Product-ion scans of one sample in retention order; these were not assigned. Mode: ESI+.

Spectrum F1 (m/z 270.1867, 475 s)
strong (>30%): 214.1601
medium (5-30%): 133.0592 144.0808 150.1008 157.0917 172.1070 173.0977 183.1003 186.1275 191.0256 199.1173 204.8893 215.1585 220.8871 223.2031 228.2271 230.1417 234.0670 238.9657 244.2648 245.1675 251.1970

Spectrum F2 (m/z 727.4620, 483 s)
strong (>30%): 727.4597
medium (5-30%): 184.0733
weak (<5%): 124.9981 169.0855 185.0784 186.0935 199.0936 247.2039 359.2090 478.2264 479.2323 507.2694 542.2701 607.2008 611.2078 640.6595 641.3550 685.4357 712.4842 723.1348 724.4706 725.4891

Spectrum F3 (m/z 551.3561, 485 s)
strong (>30%): 551.3563
medium (5-30%): 548.2982
weak (<5%): 117.9591 120.9667 141.0534 161.9865 195.0054 207.9979 306.9072 323.0303 341.3051 342.3088 425.2191 461.1910 461.2625 462.2699 465.2462 465.4378 470.9768 531.3809 539.4939 549.3050

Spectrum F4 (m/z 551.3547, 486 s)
strong (>30%): 551.3557
medium (5-30%): 548.2972 549.3032
weak (<5%): 161.9925 186.0877 215.0918 278.9691 341.3069 342.3009 343.3156 374.2416 385.6558 443.2502 461.2628 462.2676 464.2866 465.2227 526.9946 527.9949 531.3854 537.0027 548.4078

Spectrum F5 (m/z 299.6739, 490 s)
strong (>30%): 83.0856 86.0594 149.0065 163.0134 184.0774 194.9685 207.9779 257.2564 291.1641 296.0501 299.6721
medium (5-30%): 88.0729 136.9320 162.9472 173.1318 186.9326 228.9742 235.2331 249.8608 281.2556 290.2708 291.6788

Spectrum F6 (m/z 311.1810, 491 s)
strong (>30%): 95.0821 112.9958 206.9259 237.9946 240.1007 256.0022 283.1646 291.1715 298.1546 299.6747 300.1756 308.1556 308.6690
medium (5-30%): 109.0983 213.9521 214.9403 226.9329 252.9651 266.0235 269.9724 288.8369 308.0807

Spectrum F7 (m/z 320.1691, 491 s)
strong (>30%): 95.0847 107.0766 112.0338 125.0014 184.0774 198.1173 207.8748 233.0061 240.1060 251.8958 265.0880 273.1270 289.0081 290.8177 291.1248 291.1747 292.1739 299.6728 300.1710 308.6758
medium (5-30%): 169.0990 239.0107

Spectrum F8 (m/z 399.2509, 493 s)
strong (>30%): 399.2513
weak (<5%): 129.0911 167.0319 196.9765 212.0653 213.1110 225.0270 241.1022 271.1437 272.1616 288.1084 298.3090 301.2109 303.0978 339.2314 345.0329 353.1885 356.9804 360.1659 366.7092 372.2423 378.0189

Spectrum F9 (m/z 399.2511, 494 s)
strong (>30%): 399.2526
medium (5-30%): 119.0851 129.0924 183.1189 184.0779 263.1381 298.3150
weak (<5%): 101.0409 111.0459 149.0059 172.0306 176.9995 247.9338 267.0560 267.2684 295.1149 314.1765 337.2045 372.2513 372.7499 375.2634 395.4830

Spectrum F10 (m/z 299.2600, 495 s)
strong (>30%): 299.2616
medium (5-30%): 83.0836 97.1036 104.1041 111.1167 112.1194 123.1097 125.0962 139.1475 141.0891 141.1261 145.1049 175.0391 193.1562 195.1821 207.0548 256.1998 264.2431 276.0948 279.2356 281.2479 287.9274

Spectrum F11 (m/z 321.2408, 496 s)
strong (>30%): 321.2452
medium (5-30%): 104.1063 119.0068 130.9987 139.9824 153.0051 180.9613 195.0096 201.8882 220.9396 220.9907 233.0790 242.1022 252.9595 257.0511 258.0112 275.1261 286.0981 299.6733 303.1573 308.7023 319.2271

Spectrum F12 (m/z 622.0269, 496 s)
strong (>30%): 622.0281
medium (5-30%): 393.9764 475.9974 540.0121 558.0175 619.3749
weak (<5%): 172.9524 227.9312 233.9124 245.9417 246.9106 269.0407 269.9427 279.1413 311.9460 312.9819 321.2487 331.9565 351.9594 373.2151 409.3588 449.2739

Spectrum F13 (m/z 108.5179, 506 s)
strong (>30%): 79.0164 87.0038 87.0680 96.0073 99.0158

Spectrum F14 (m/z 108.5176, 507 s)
strong (>30%): 86.0306 86.9995 88.0051 96.0080 97.9927 98.0162 105.0181

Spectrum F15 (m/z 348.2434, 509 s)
strong (>30%): 348.2440
medium (5-30%): 131.0002 149.0135 223.0490 230.1380 237.2215 311.1881 311.2560 329.1985 329.2696 330.1980
weak (<5%): 83.0870 95.0772 112.0320 121.0987 135.1167 149.1162 167.0177 238.2281 293.1800 312.1978 346.2708

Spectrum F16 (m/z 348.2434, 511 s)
strong (>30%): 81.0714 176.9127 237.2245 311.1922 329.2012 337.3728 348.2411
medium (5-30%): 127.1488 149.0658 172.9674 173.0196 173.1335 184.1102 186.0109 199.9788 240.1603 248.9190 257.0630 261.9066 266.9895 312.2592 329.2724

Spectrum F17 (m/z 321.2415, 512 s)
strong (>30%): 321.2399
medium (5-30%): 91.0560 153.9393 156.1413 170.9667 174.9032 187.9873 190.0601 220.8683 234.9488 266.9914 273.9791 281.2636 298.8041 298.9005 317.1868 319.2304

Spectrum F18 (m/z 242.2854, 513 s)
strong (>30%): 242.2859
medium (5-30%): 138.0264 177.0181 218.1411
weak (<5%): 113.0597 140.8908 175.9044 190.9921 203.8802 203.9397 204.0872 214.9470 220.9113 226.8987 228.8939 229.1518 232.8993 240.2175

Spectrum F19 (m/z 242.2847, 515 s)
strong (>30%): 242.2861
medium (5-30%): 85.1045 100.9889 155.9724 167.0241 178.9312 181.0927 213.1311 219.0174 221.0527 221.0913 221.1168 232.9237

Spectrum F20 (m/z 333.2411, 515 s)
strong (>30%): 333.2385
medium (5-30%): 105.0209 130.9983 202.9110 249.9112 291.1592 326.0780 331.3016
weak (<5%): 84.9625 151.0782 165.0511 191.1268 191.1769 208.9572 239.2338 247.9517 249.0833 284.0251 287.9419 308.1344 328.8801 331.2281

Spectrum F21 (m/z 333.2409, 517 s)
strong (>30%): 333.2398
medium (5-30%): 89.0575 96.9267 98.0669 105.0718 147.0777 151.1010 153.0196 165.0952 197.1612 204.1098 214.9621 215.9951 219.0540 223.0006 224.9441 298.8396 302.1125 307.6740 309.1716 309.8953 331.2992

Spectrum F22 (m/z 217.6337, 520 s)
strong (>30%): 149.0128 167.0229 197.1189 206.1264
medium (5-30%): 81.0694 95.0846 97.1044 112.0259 113.0986 116.9837 125.0984 131.0011 133.0959 135.9204 148.9900 149.1292 164.9820 175.1563 177.0901 179.1391 201.1633 215.1355

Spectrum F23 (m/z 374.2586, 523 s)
strong (>30%): 374.2598
medium (5-30%): 149.0135 243.1431 319.1951 337.2066 355.2119
weak (<5%): 81.0719 93.0676 112.0323 121.0354 121.1000 123.1137 131.0032 149.1319 153.0028 161.1300 167.0281 206.1297 263.2382 273.1439 337.2725 338.2094

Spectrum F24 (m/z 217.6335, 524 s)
strong (>30%): 131.0047 149.0099 167.0210 197.1199 206.1256
medium (5-30%): 81.0709 97.0561 109.1011 130.9853 133.9247 135.9257 139.9859 147.9505 148.8484 151.9498 152.1566 200.9744 203.0241 207.1216 215.0424 215.1306 216.0642

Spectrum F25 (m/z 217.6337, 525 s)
strong (>30%): 197.1220 206.1267
medium (5-30%): 80.9505 93.0204 93.0739 95.0824 119.0834 121.0993 131.0013 135.1228 135.9291 149.0175 151.0125 151.9411 164.9819 167.0231 169.1080 174.9959 177.0048 193.9640 201.0235 205.1124

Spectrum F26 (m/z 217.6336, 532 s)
strong (>30%): 131.0023 149.0116 197.1207 206.1257
medium (5-30%): 95.0844 109.1019 121.1002 132.0066 134.9978 153.1269 167.0225 207.1293
weak (<5%): 91.0494 112.9918 113.0982 119.0867 134.1043 145.0930 147.1167 151.9451 174.9529 215.1353

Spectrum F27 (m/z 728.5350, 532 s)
strong (>30%): 377.2669
medium (5-30%): 374.2583 374.7601 378.2705 551.4014 551.8986
weak (<5%): 184.0747 206.1226 317.1764 337.2042 338.2091 355.2173 375.2635 379.2745 411.1965 449.1808 552.4116

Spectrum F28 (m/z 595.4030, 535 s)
strong (>30%): 317.1795 335.1900
medium (5-30%): 318.1833 336.1909
weak (<5%): 222.0809 245.1108 279.1253 319.1847 321.1794 335.1096 337.1958 339.1755 353.2023 553.3419 592.5286 595.3984

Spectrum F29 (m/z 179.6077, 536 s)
strong (>30%): 168.0971 177.1049
medium (5-30%): 81.0644 91.0533 94.0188 95.0872 108.0512 109.0976 114.9294 123.0408 130.0476 137.0606 140.0794 159.0998 164.1218 165.0907 168.0559 177.0650
weak (<5%): 132.0480 147.1186 168.1485

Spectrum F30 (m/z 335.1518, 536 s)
strong (>30%): 155.0002 177.0179 189.0054 215.0209 225.0433 227.0586 333.1490 335.1512
medium (5-30%): 140.9880 144.9921 157.0164 167.0060 168.0957 174.9914 176.9980 192.9957 199.0052 221.0720 267.0845 280.0967 282.7063 331.1580

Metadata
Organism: Mus musculus
Acquired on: maXis
Material: small intestine
Treatment: Streptococcus with saline
Project: CalTech murine model autism study
Keywords: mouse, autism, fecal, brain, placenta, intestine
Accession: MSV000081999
